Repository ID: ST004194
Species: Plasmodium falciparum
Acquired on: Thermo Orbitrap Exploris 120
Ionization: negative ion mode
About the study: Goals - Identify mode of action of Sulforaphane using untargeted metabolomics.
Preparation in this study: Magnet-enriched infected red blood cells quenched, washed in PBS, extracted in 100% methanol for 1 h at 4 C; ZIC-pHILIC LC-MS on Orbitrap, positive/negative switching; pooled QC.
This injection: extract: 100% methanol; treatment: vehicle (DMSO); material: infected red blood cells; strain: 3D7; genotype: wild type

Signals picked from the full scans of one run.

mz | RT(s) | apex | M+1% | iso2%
293.099 | 676 | 1.8e5 | - | -
476.165 | 676 | 1.7e5 | - | -
498.147 | 676 | 1.5e5 | - | -
283.030 | 676 | 1.5e5 | - | -
498.135 | 676 | 1.0e5 | - | -
492.312 | 676 | 9.4e4 | - | -
202.072 | 676 | 9.2e4 | - | -
473.239 | 676 | 7.0e4 | - | -
597.387 | 677 | 5.9e5 | - | -
242.151 | 677 | 4.5e5 | - | -
558.065 | 677 | 1.3e5 | - | -
471.263 | 677 | 1.2e5 | - | -
424.238 | 677 | 1.0e5 | - | -
794.548 | 677 | 8.7e4 | - | -
112.040 | 677 | 7.4e4 | - | -
423.208 | 678 | 5.3e5 | - | -
433.132 | 678 | 2.4e5 | - | -
245.043 | 678 | 2.0e5 | - | -
215.024 | 678 | 1.9e5 | - | -
357.134 | 678 | 1.5e5 | - | -
308.099 | 678 | 1.5e5 | - | -
612.124 | 678 | 1.4e5 | - | -
718.480 | 678 | 1.3e5 | - | -
300.049 | 678 | 1.2e5 | - | -
661.395 | 678 | 1.2e5 | - | -
215.020 | 678 | 1.1e5 | - | -
168.030 | 678 | 1.1e5 | - | -
175.061 | 678 | 1.1e5 | - | -
248.046 | 678 | 9.7e4 | - | -
249.056 | 678 | 8.2e4 | - | -
473.084 | 678 | 8.2e4 | - | -
215.017 | 678 | 8.1e4 | - | -
332.048 | 678 | 7.2e4 | - | -
219.051 | 678 | 6.9e4 | - | -
79.276 | 679 | 7.4e5 | - | -
132.900 | 679 | 6.0e5 | - | -
204.004 | 679 | 4.8e5 | - | -
305.216 | 679 | 4.8e5 | 26 | -
272.089 | 679 | 4.7e5 | 17 | -
158.847 | 679 | 4.6e5 | - | -
422.215 | 679 | 4.0e5 | 17 | -
215.026 | 679 | 3.7e5 | - | -
99.926 | 679 | 3.6e5 | - | -
273.038 | 679 | 3.1e5 | - | -
205.072 | 679 | 2.7e5 | - | -
79.387 | 679 | 2.5e5 | - | -
147.043 | 679 | 2.1e5 | - | -
647.380 | 679 | 2.1e5 | 48 | -
616.198 | 679 | 1.6e5 | - | -
272.054 | 679 | 1.5e5 | - | -
186.041 | 679 | 1.4e5 | - | -
96.968 | 679 | 1.4e5 | - | -
370.235 | 679 | 1.3e5 | - | -
195.045 | 679 | 1.3e5 | - | -
265.148 | 679 | 1.3e5 | - | -
189.077 | 679 | 1.2e5 | - | -
817.220 | 679 | 1.1e5 | - | -
489.280 | 679 | 1.0e5 | - | -
347.075 | 679 | 9.7e4 | - | -
247.082 | 679 | 9.2e4 | - | -
195.060 | 679 | 6.9e4 | - | -
681.214 | 679 | 6.6e4 | - | -
525.074 | 680 | 4.6e5 | - | -
236.105 | 680 | 3.0e5 | - | -
146.051 | 680 | 2.5e5 | - | -
634.153 | 680 | 2.4e5 | - | -
430.062 | 680 | 2.2e5 | - | -
203.056 | 680 | 1.9e5 | - | -
206.001 | 680 | 1.7e5 | - | -
501.126 | 680 | 1.5e5 | - | -
468.128 | 680 | 1.4e5 | - | -
323.054 | 680 | 1.3e5 | - | -
419.107 | 680 | 1.2e5 | - | -
595.058 | 680 | 1.2e5 | - | -
331.046 | 680 | 1.1e5 | - | -
664.153 | 680 | 1.0e5 | - | -
152.002 | 680 | 9.9e4 | - | -
413.215 | 680 | 9.7e4 | - | -
149.009 | 680 | 9.0e4 | - | -
215.056 | 680 | 8.6e4 | - | -
286.105 | 680 | 8.4e4 | - | -
243.160 | 680 | 7.3e4 | - | -
623.343 | 680 | 7.3e4 | - | -
438.254 | 680 | 6.8e4 | - | -
193.065 | 681 | 5.0e5 | - | -
290.044 | 681 | 3.6e5 | - | -
146.041 | 681 | 2.4e5 | - | -
146.052 | 681 | 1.8e5 | - | -
337.063 | 681 | 1.3e5 | - | -
375.081 | 681 | 1.2e5 | - | -
315.069 | 681 | 1.2e5 | - | -
272.063 | 681 | 1.2e5 | - | -
248.975 | 681 | 9.1e4 | - | -
517.099 | 681 | 8.8e4 | - | -
188.072 | 681 | 7.3e4 | - | -
317.225 | 681 | 6.9e4 | - | -
79.609 | 681 | 6.4e4 | - | -
191.056 | 682 | 3.5e5 | - | -
487.100 | 682 | 2.4e5 | - | -
354.072 | 682 | 2.1e5 | - | -
